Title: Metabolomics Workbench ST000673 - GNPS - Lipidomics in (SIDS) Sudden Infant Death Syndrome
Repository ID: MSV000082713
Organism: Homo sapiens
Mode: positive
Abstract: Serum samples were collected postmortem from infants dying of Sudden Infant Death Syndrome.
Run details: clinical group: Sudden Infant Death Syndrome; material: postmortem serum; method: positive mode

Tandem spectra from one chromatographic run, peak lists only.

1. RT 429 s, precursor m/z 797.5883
786.5971 / 999
184.0726 / 886
749.5076 / 131
787.6019 / 97
625.5143 / 87
185.0764 / 68
603.5308 / 22

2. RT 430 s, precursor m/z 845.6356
787.6006 / 999
184.0727 / 108
786.5938 / 88

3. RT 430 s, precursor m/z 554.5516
536.5313 / 999
265.2718 / 348
264.2686 / 207
266.2749 / 179
518.5197 / 98
283.2828 / 51
253.2721 / 32
282.2800 / 31
506.5191 / 28
534.5256 / 27

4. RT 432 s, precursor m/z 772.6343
631.5563 / 999
184.0729 / 675
754.6185 / 196
630.5535 / 127
185.0763 / 81
629.5485 / 81
574.5542 / 67
592.5641 / 66

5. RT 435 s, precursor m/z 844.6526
786.5976 / 999
184.0729 / 173
659.5952 / 38

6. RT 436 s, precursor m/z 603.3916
88.1138 / 999
89.1197 / 465
543.1478 / 399
269.1181 / 281

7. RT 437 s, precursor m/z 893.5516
893.5635 / 999
835.5985 / 385
808.5854 / 364
810.6077 / 130
835.6260 / 106
184.0745 / 87
580.5338 / 66
794.5824 / 52
264.0609 / 45
835.5493 / 26

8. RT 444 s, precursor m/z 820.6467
762.5977 / 999
184.0731 / 266

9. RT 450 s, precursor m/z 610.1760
610.1848 / 999
355.0700 / 418
575.5032 / 331
311.2558 / 110
313.2758 / 102
339.2883 / 99
337.2740 / 96
281.0519 / 83
221.0828 / 77
266.9996 / 56

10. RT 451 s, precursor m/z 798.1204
184.0729 / 999
784.5811 / 953
762.6012 / 608
788.6138 / 585
785.5844 / 340
789.6194 / 314
785.6457 / 212
790.6212 / 139
185.0760 / 117
650.5804 / 110

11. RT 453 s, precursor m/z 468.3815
468.3869 / 999
283.1748 / 602
451.3670 / 162
133.0875 / 119
89.0614 / 76
177.1142 / 59
451.4500 / 53
195.1222 / 35
451.2273 / 18
239.1440 / 14

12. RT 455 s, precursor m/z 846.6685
788.6137 / 999
846.6566 / 312
184.0731 / 111

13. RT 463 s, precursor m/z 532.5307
515.4137 / 999
532.5280 / 483
329.2157 / 311
143.0164 / 269
151.0972 / 227
89.0607 / 48
115.0230 / 47
347.2238 / 44
333.3018 / 40
515.3624 / 37

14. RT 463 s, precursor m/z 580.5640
562.5547 / 999
264.2664 / 347
236.2376 / 124
250.2520 / 111
544.5403 / 93
292.2963 / 77
563.5709 / 57
545.5143 / 56
532.5370 / 55
282.2834 / 29

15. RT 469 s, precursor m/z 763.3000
616.1747 / 999
184.0735 / 618
185.0768 / 95
763.2987 / 65
703.2736 / 30

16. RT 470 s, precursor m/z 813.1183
184.0731 / 999
813.1085 / 93
795.6760 / 41
185.0759 / 40
811.5928 / 34
788.6129 / 32
794.6655 / 28
789.6213 / 26
810.5975 / 22
794.6902 / 21

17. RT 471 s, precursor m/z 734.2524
616.1750 / 999
674.2304 / 181
734.2466 / 77
184.0737 / 45

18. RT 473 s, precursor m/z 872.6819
814.6845 / 999
184.0732 / 186
813.6833 / 61
814.6116 / 42
185.0770 / 20

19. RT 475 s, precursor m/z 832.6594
832.6542 / 999
774.6369 / 66
803.1182 / 38
184.0729 / 38
630.6220 / 33
612.6100 / 31
649.5221 / 30
773.4948 / 19
361.2780 / 15
472.3567 / 13

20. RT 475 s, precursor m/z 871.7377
813.6828 / 999
871.7354 / 166
184.0735 / 160

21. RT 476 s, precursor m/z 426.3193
426.3202 / 999
162.9462 / 188
264.2693 / 178
417.3153 / 90
222.0176 / 53
409.2823 / 28
307.2011 / 24
118.9161 / 24
184.0751 / 19
285.1924 / 18

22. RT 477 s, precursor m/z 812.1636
809.6440 / 999
184.0733 / 850
810.6510 / 823
788.6680 / 702
787.6682 / 626
812.1557 / 423
750.5742 / 196
776.5909 / 187
751.5779 / 150
777.5950 / 143

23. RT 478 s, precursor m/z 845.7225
787.6656 / 999
845.7192 / 188
184.0731 / 174
787.5913 / 51

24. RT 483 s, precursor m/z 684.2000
684.2024 / 999
429.0886 / 259
341.0158 / 173
355.0711 / 100
221.0849 / 58
281.0519 / 34
638.1736 / 27
207.0327 / 26
638.1522 / 25
267.0008 / 25

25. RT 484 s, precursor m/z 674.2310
616.1763 / 999
614.1801 / 712
674.2245 / 217
555.1732 / 28

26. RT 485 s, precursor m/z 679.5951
679.5902 / 999
59.0633 / 172
602.5830 / 49
383.3142 / 27
619.1951 / 26
384.3245 / 25
603.5737 / 24
382.3039 / 24
620.5992 / 21
619.1697 / 21

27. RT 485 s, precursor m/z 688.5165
688.5195 / 999
671.5618 / 247
367.3177 / 199
503.3012 / 138
653.5498 / 130
341.3042 / 86
387.2857 / 78
361.2743 / 45
133.0835 / 34
313.2611 / 32

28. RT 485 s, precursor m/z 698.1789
638.1564 / 999
698.1755 / 546
594.1663 / 186
521.1400 / 105
656.1664 / 59
656.1889 / 26

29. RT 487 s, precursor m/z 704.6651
704.6643 / 999
59.0637 / 107
184.0712 / 82
628.5932 / 56
646.6035 / 17
702.3727 / 9
185.0766 / 8

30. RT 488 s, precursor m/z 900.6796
900.6818 / 999
813.6830 / 134
184.0730 / 112
842.6535 / 9

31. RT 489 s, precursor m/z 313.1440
149.0232 / 999
91.0556 / 948
313.1436 / 557
205.0835 / 242
239.0704 / 65
296.2065 / 42
121.0321 / 33
296.1809 / 31
296.2295 / 31

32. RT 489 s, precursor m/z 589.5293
589.5266 / 999
59.0631 / 323
587.6520 / 19
74.0998 / 8
370.3638 / 7
572.4000 / 7

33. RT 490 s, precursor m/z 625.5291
625.5228 / 999
59.0641 / 97
607.5964 / 87
608.5675 / 30
59.0738 / 24
566.5748 / 14
590.5433 / 7
590.6085 / 7
111.1152 / 6
88.1132 / 6

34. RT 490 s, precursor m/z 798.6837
780.6679 / 999
618.6187 / 566
184.0729 / 514
391.2824 / 388
264.2675 / 197
600.6072 / 111
787.6638 / 109
760.5826 / 72
783.5825 / 65
636.6311 / 61

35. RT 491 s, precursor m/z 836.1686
776.5919 / 999
777.5946 / 807
652.5962 / 777
653.6019 / 402
836.1672 / 182
146.9833 / 22

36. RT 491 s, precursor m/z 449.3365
449.3383 / 999
59.0638 / 777
432.3040 / 20
419.3293 / 18

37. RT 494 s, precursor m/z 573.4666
573.4678 / 999
59.0649 / 185
183.1475 / 14
414.2647 / 10

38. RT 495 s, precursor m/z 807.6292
748.6081 / 999
624.6236 / 290
184.0720 / 200
624.5040 / 123
682.3143 / 105
791.6240 / 90
764.5781 / 89
624.5703 / 86
616.1685 / 75
624.5466 / 75

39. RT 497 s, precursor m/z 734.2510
616.1751 / 999
674.2268 / 196
734.2516 / 84
638.1575 / 22

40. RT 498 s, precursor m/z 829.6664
823.6613 / 999
184.0734 / 258
776.5886 / 206
764.5917 / 190
640.5989 / 85
652.5925 / 77
185.0741 / 59
777.5955 / 43
770.4666 / 36
824.6641 / 36

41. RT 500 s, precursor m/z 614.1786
614.1793 / 999
579.5346 / 665
327.2874 / 223
341.3044 / 219
313.2728 / 218
555.1644 / 91
597.5440 / 45
429.2308 / 44
495.1592 / 14

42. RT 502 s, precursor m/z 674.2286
616.1760 / 999
614.1823 / 774
674.2305 / 257
557.1636 / 55

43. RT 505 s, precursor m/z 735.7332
735.7327 / 999
88.1136 / 325
630.6175 / 295
648.6276 / 142
264.2687 / 48
612.6097 / 24
184.0738 / 17
617.1807 / 10
282.2769 / 7
600.6091 / 7

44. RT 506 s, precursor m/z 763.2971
616.1766 / 999
184.0722 / 110
763.3009 / 52
703.2820 / 38
185.0732 / 33
557.1544 / 20

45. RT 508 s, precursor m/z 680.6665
680.6636 / 999
663.4510 / 187
59.0635 / 99
551.3279 / 46
607.3850 / 41
604.6041 / 40
383.3167 / 31
381.2973 / 27
407.3178 / 25
495.2607 / 25

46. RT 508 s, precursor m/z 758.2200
758.2189 / 999
281.0511 / 178
503.1066 / 145
429.0873 / 95
341.0179 / 83
355.0698 / 65
415.0363 / 57
221.0843 / 37
147.0652 / 20
184.0734 / 18

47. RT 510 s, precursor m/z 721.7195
604.6001 / 999
721.7165 / 491
622.6182 / 420
580.5334 / 372
236.2370 / 199
630.6100 / 115
606.5489 / 77
59.0641 / 76
586.6033 / 72
184.0713 / 72

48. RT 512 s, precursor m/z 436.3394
436.3386 / 999
391.2862 / 712
149.0218 / 346
419.2956 / 115
167.0353 / 96
223.1527 / 84
419.3317 / 76
74.0923 / 64
271.9659 / 62
113.1336 / 60

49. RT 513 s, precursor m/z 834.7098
799.6753 / 999
805.1393 / 754
632.6350 / 596
184.0722 / 551
614.6229 / 381
775.5774 / 375
599.4981 / 252
651.5242 / 248
521.4499 / 248
361.2708 / 189

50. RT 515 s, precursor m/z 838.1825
778.6083 / 999
779.6105 / 905
654.6154 / 619
655.6199 / 403
838.1804 / 278

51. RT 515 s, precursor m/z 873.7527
815.6981 / 999
184.0732 / 198
786.5975 / 63

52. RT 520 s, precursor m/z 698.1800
638.1561 / 999
698.1798 / 452
369.3502 / 370
594.1683 / 210
521.1373 / 127
656.1689 / 93
59.0629 / 52
663.5685 / 45
645.5643 / 27

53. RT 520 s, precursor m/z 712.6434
712.6423 / 999
74.0989 / 181
617.1741 / 41
88.1087 / 16
369.3425 / 13
59.0670 / 12
619.6222 / 9
624.6149 / 6

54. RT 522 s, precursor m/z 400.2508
88.1140 / 999
400.2519 / 576
271.1573 / 181
382.3286 / 176
74.0979 / 110
88.0834 / 109
121.0678 / 74
383.2771 / 73
383.3375 / 59
300.1613 / 52

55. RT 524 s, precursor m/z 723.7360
723.7296 / 999
59.0632 / 778
370.3527 / 238
88.1126 / 234
608.5704 / 223
369.3513 / 190
636.6368 / 157
706.4958 / 130
624.6325 / 127
636.5413 / 115

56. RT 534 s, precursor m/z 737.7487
737.7477 / 999
88.1136 / 382
632.6338 / 301
650.6436 / 118
264.2684 / 60
614.6245 / 21

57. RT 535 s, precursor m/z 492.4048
102.1284 / 999
492.4068 / 622
475.2955 / 168
363.1760 / 161
307.1088 / 100
419.2396 / 83
101.1087 / 55
325.2072 / 42
419.2177 / 29
251.0460 / 27

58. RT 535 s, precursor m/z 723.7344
723.7308 / 999
632.6331 / 504
650.6409 / 182
74.0990 / 113
264.2655 / 85
614.6160 / 30
602.6395 / 21
608.5610 / 21
706.4874 / 19
369.3493 / 18

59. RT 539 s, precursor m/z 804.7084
804.6980 / 999
413.2658 / 152
88.1132 / 143
414.2705 / 138
745.4716 / 73
621.4853 / 58
493.4252 / 52
184.0723 / 47
601.5192 / 29
787.6366 / 15

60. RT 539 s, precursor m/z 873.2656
786.6003 / 999
873.2649 / 428
184.0730 / 151
815.7023 / 98
785.5791 / 27
59.0610 / 25
815.6508 / 20

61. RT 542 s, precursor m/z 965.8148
878.7003 / 999
965.8010 / 815
184.0728 / 143
685.5685 / 27

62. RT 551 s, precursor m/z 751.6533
751.6555 / 999
741.6089 / 252
88.1137 / 154
683.6432 / 88
59.0629 / 76
89.1148 / 63
741.5805 / 46
716.6024 / 45
716.6931 / 45
519.4478 / 38

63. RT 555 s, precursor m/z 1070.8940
680.6200 / 999
413.2664 / 952
1070.8973 / 845
663.4501 / 22

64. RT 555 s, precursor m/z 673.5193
638.6153 / 999
358.3397 / 205
673.5269 / 74
655.6596 / 31

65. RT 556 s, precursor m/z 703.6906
703.6948 / 999
184.0736 / 264
616.1817 / 14
343.2574 / 14
685.5752 / 14
344.2526 / 12
640.6337 / 11

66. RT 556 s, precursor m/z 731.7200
731.7225 / 999
184.0728 / 215
74.0987 / 178
714.6339 / 18
713.7313 / 18
341.2679 / 12
264.2727 / 12
713.6948 / 12
102.1268 / 10
364.2811 / 9

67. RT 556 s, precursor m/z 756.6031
756.6015 / 999
696.5840 / 232
337.2415 / 120
397.2894 / 20
184.0745 / 18
697.4810 / 16
365.1362 / 11
661.1450 / 9
551.4936 / 8
100.1113 / 8

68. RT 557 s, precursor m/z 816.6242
184.0731 / 999
756.6072 / 368
185.0770 / 123
696.5912 / 92
758.5731 / 45
675.6627 / 43
798.7001 / 36
757.5211 / 33
754.5551 / 29
337.2435 / 29

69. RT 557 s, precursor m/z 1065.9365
1065.9216 / 999
391.2832 / 946
640.6329 / 702
1048.8427 / 253
279.1615 / 225
1048.8948 / 180
675.6545 / 176
1048.8275 / 140
785.5899 / 138
639.3179 / 125

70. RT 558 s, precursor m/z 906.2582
906.2563 / 999
429.0879 / 174
355.0693 / 115
184.0734 / 70
341.0184 / 45
281.0523 / 34
221.0834 / 31
503.1093 / 13
295.1046 / 11
889.2393 / 11

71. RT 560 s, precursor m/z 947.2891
947.2825 / 999
59.0645 / 38
887.5993 / 24
865.7039 / 11
837.6641 / 10
867.5441 / 9
894.7278 / 9
184.0755 / 9
929.7011 / 7
885.5377 / 7

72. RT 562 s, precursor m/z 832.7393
521.4564 / 999
88.1131 / 610
601.5208 / 566
184.0737 / 432
649.5175 / 391
773.5042 / 342
815.6752 / 257
523.4728 / 108
759.5688 / 92
185.0754 / 88

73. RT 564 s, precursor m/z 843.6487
843.6436 / 999
184.0730 / 113
557.4108 / 14
501.3394 / 9
826.7716 / 7
826.7439 / 6
785.5888 / 6
539.4131 / 5

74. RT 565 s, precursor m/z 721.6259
721.6166 / 999
580.5461 / 160
521.4509 / 86
451.2211 / 71
439.3781 / 69
606.5372 / 59
59.0625 / 28
704.7186 / 25
606.5607 / 23
686.6834 / 19

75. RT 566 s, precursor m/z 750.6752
88.1132 / 999
493.4247 / 227
732.7159 / 156
743.6093 / 140
568.5607 / 117
617.1753 / 112
561.4918 / 106
361.2679 / 95
715.6738 / 85
479.4125 / 75

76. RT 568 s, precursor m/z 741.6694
741.6693 / 999
524.4662 / 393
523.4617 / 298
441.3854 / 197
522.4586 / 172
440.3802 / 128
442.3867 / 111
439.3770 / 39
521.4573 / 32
495.4345 / 14

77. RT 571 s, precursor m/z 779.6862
744.6211 / 999
474.3315 / 189
762.6309 / 127
726.6191 / 107
221.0487 / 105
473.3302 / 83
222.0489 / 69
743.4554 / 62
59.0638 / 56
462.2942 / 48

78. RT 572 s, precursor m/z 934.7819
934.7700 / 999
623.5045 / 114
847.6893 / 54
625.5132 / 47
88.1133 / 44
770.6301 / 39
770.6119 / 30
852.6911 / 27
829.7115 / 26
917.7421 / 24

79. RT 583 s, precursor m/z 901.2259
901.2330 / 999
612.8858 / 186
596.7732 / 185
597.7747 / 142
595.7648 / 53
613.8935 / 45
611.8810 / 44
813.6899 / 28
254.3195 / 21
783.6197 / 20

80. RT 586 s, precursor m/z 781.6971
781.7047 / 999
746.6295 / 163
771.6473 / 111
59.0641 / 89
764.6312 / 63
722.4778 / 57
598.4895 / 53
721.4767 / 46
476.3291 / 37
743.4864 / 34

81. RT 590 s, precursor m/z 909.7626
909.7564 / 999
824.6718 / 764
59.0643 / 40
899.6940 / 40
184.0713 / 32
827.6682 / 31
849.5922 / 25
873.6500 / 17
865.6876 / 17

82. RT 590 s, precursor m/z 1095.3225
1095.3269 / 999
823.6738 / 63
999.7792 / 60
59.0621 / 56
824.6846 / 27

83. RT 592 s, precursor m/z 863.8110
88.1136 / 999
552.5089 / 586
551.5037 / 368
846.7296 / 146
762.5930 / 140
89.1163 / 103
197.0797 / 97
578.5225 / 83
641.5074 / 80
576.5050 / 59

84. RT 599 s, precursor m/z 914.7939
914.7858 / 999
603.5339 / 873
897.7534 / 192
88.1132 / 59
615.4975 / 48

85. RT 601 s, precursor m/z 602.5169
602.5203 / 999
88.1137 / 414
417.2551 / 34
585.4651 / 23
416.2636 / 19
88.0778 / 13
600.5847 / 12
319.2579 / 8

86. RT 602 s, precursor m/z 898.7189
601.5095 / 999
881.7487 / 998
600.5056 / 845
599.4967 / 726
603.5251 / 694
602.5215 / 498
598.4897 / 479
597.4855 / 137
863.7414 / 116
262.2244 / 34

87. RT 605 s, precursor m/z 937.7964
937.7892 / 999
852.7095 / 100
59.0634 / 35
901.6722 / 35
877.6497 / 13
878.6409 / 12
902.8354 / 9
521.4501 / 8
836.6353 / 7
619.5353 / 7

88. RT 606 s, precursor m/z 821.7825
522.4585 / 999
604.5370 / 872
521.4561 / 726
524.4749 / 557
548.4751 / 446
576.5069 / 439
603.5339 / 364
523.4708 / 336
547.4717 / 201
520.4443 / 199

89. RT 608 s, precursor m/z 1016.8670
1016.8567 / 999
999.6838 / 109
88.1133 / 103
852.7029 / 80
956.7004 / 30
602.5201 / 29
852.7235 / 26
717.6158 / 18
998.6841 / 14
956.6611 / 13

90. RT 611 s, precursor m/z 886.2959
886.2923 / 999
581.8335 / 545
613.8903 / 276
867.8348 / 107
582.8387 / 63
580.8218 / 57
868.8326 / 33
586.5919 / 26
563.5084 / 22
612.8860 / 22

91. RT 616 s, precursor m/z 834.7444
834.7494 / 999
577.5179 / 417
561.4864 / 160
535.4714 / 113
537.4869 / 62
563.5024 / 54
549.4866 / 35
575.5015 / 29
184.0725 / 27
339.2871 / 22

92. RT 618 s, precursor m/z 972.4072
972.4003 / 999
88.1130 / 121
627.5340 / 60
937.6932 / 47
651.5308 / 41
827.7082 / 37
847.5402 / 35
955.7784 / 21
907.6239 / 19
763.4943 / 18

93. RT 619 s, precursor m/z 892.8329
892.8270 / 999
88.1132 / 184
827.6573 / 40
857.7093 / 37
875.7391 / 16
575.3723 / 14
550.4928 / 10
845.6492 / 7
575.5082 / 7
832.7474 / 7

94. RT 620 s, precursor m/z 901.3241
601.5174 / 999
602.5215 / 861
603.5336 / 548
604.5359 / 445
884.7728 / 201
579.5258 / 153
578.5222 / 114
883.7663 / 92
580.5290 / 54
627.5252 / 44

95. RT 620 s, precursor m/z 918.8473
918.8425 / 999
613.8905 / 500
88.1136 / 367
614.8936 / 329
612.8827 / 32
615.8964 / 15

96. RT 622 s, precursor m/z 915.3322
915.3289 / 999
611.8780 / 662
610.8710 / 635
612.8839 / 467
613.8906 / 207
609.8660 / 74
614.8953 / 26

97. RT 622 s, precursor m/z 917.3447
917.3411 / 999
612.8823 / 964
613.8887 / 719
611.8782 / 226
614.8951 / 150

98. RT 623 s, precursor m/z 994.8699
994.8746 / 999
88.1134 / 108
102.1297 / 19
879.7132 / 17
977.8439 / 11
977.7358 / 7

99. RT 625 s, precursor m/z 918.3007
613.8894 / 999
612.8845 / 310
614.8972 / 305
611.8804 / 38
615.8965 / 27
915.4075 / 20

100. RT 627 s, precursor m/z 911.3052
911.3084 / 999
607.8527 / 226
608.8608 / 198
606.8480 / 180
609.8644 / 142
610.8692 / 115
611.8809 / 102
905.7529 / 48
612.8846 / 36
613.8899 / 35
